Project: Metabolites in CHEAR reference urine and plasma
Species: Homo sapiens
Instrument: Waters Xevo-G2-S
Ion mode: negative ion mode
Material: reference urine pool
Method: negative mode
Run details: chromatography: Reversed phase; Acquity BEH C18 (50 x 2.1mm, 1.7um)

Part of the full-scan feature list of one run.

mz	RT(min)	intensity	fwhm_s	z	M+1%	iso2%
433.002	0.19	9.5e3	8	-	-	-
565.007	0.19	7.1e3	11	-	-	-
392.988	0.19	6.3e3	8	-	-	-
1011.069	0.19	5.6e3	8	-	-	-
975.061	0.19	4.4e3	9	-	-	-
901.068	0.19	4.4e3	7	-	-	-
497.035	0.19	4.3e3	5	-	-	-
811.060	0.19	4.1e3	11	-	-	-
823.030	0.19	3.9e3	8	-	-	-
487.008	0.21	7.7e3	9	-	-	-
509.026	0.21	7.2e3	7	-	-	-
871.052	0.21	6.3e3	8	-	-	-
631.030	0.21	6.2e3	9	-	-	-
775.050	0.21	6.0e3	6	-	-	-
745.036	0.21	5.6e3	6	-	-	-
457.027	0.21	5.2e3	11	-	-	-
601.002	0.21	4.7e3	12	-	-	-
617.002	0.21	4.5e3	7	-	-	-
1057.060	0.21	3.8e3	8	-	-	-
715.059	0.21	3.6e3	6	-	-	-
339.003	0.22	1.6e4	8	-	-	-
309.003	0.22	1.2e4	11	-	-	-
304.989	0.22	8.3e3	11	-	-	-
693.043	0.22	6.9e3	20	-	-	-
731.043	0.22	5.9e3	12	-	-	-
807.041	0.22	5.7e3	8	-	-	-
340.984	0.22	5.5e3	6	-	-	-
521.029	0.22	5.3e3	9	-	-	-
809.028	0.22	4.9e3	6	-	-	-
469.039	0.22	4.5e3	10	-	-	-
787.031	0.22	4.5e3	6	-	-	-
539.038	0.22	4.3e3	10	-	-	-
487.018	0.24	1.2e4	8	-	-	-
521.015	0.24	9.1e3	17	-	-	-
571.004	0.24	7.7e3	9	-	-	-
669.030	0.24	6.6e3	16	-	-	-
481.026	0.24	6.0e3	6	-	-	-
439.000	0.24	5.9e3	9	-	-	-
839.065	0.24	5.2e3	12	-	-	-
675.019	0.24	5.2e3	11	-	-	-
543.004	0.24	5.2e3	9	-	-	-
645.013	0.24	4.9e3	5	-	-	-
537.036	0.24	4.4e3	8	-	-	-
395.024	0.24	4.3e3	12	-	-	-
851.053	0.24	4.3e3	13	-	-	-
334.978	0.24	4.0e3	10	-	-	-
869.062	0.24	3.9e3	9	-	-	-
407.006	0.26	1.1e4	9	-	-	-
278.988	0.26	8.3e3	10	-	-	-
563.016	0.26	8.2e3	7	-	-	-
623.024	0.26	7.2e3	12	-	-	-
294.988	0.26	6.8e3	9	-	-	-
607.021	0.26	6.2e3	14	-	-	-
447.020	0.26	5.6e3	16	-	-	-
645.042	0.26	5.4e3	9	-	-	-
627.034	0.26	4.5e3	9	-	-	-
987.069	0.26	4.5e3	10	-	-	-
355.030	0.26	4.2e3	9	-	-	-
211.002	0.26	3.9e3	21	-	-	-
793.065	0.26	3.9e3	9	-	-	-
536.995	0.26	3.9e3	7	-	-	-
845.067	0.26	3.7e3	7	-	-	-
357.003	0.28	1.3e4	20	-	-	-
423.016	0.28	1.0e4	10	-	-	-
517.025	0.28	9.8e3	6	-	-	-
383.002	0.28	9.7e3	7	-	-	-
348.999	0.28	9.4e3	10	-	-	-
285.002	0.28	9.2e3	21	-	-	-
501.012	0.28	7.5e3	8	-	-	-
363.010	0.28	7.4e3	9	-	-	-
367.009	0.28	6.6e3	16	-	-	-
531.023	0.28	6.2e3	10	-	-	-
665.016	0.28	5.8e3	8	-	-	-
841.047	0.28	5.8e3	5	-	-	-
581.040	0.28	5.7e3	16	-	-	-
877.065	0.28	5.5e3	9	-	-	-
795.029	0.28	5.4e3	7	-	-	-
611.044	0.28	5.3e3	9	-	-	-
623.034	0.28	5.2e3	12	-	-	-
647.042	0.28	5.2e3	8	-	-	-
569.043	0.28	4.8e3	6	-	-	-
591.029	0.28	4.3e3	8	-	-	-
506.994	0.28	4.3e3	6	-	-	-
833.041	0.28	4.1e3	7	-	-	-
233.008	0.28	3.7e3	9	-	-	-
455.027	0.29	8.0e3	10	-	-	-
529.019	0.29	7.4e3	6	-	-	-
561.037	0.29	7.2e3	17	-	-	-
579.030	0.29	7.0e3	10	-	-	-
613.046	0.29	6.3e3	4	-	-	-
587.028	0.29	6.0e3	9	-	-	-
733.048	0.29	5.5e3	10	-	-	-
513.028	0.29	5.2e3	16	-	-	-
993.055	0.29	5.1e3	10	-	-	-
427.027	0.29	5.1e3	11	-	-	-
271.007	0.29	4.7e3	8	-	-	-
436.989	0.29	4.5e3	10	-	-	-
397.022	0.29	4.3e3	12	-	-	-
385.024	0.29	4.2e3	11	-	-	-
803.052	0.29	3.2e3	8	-	-	-
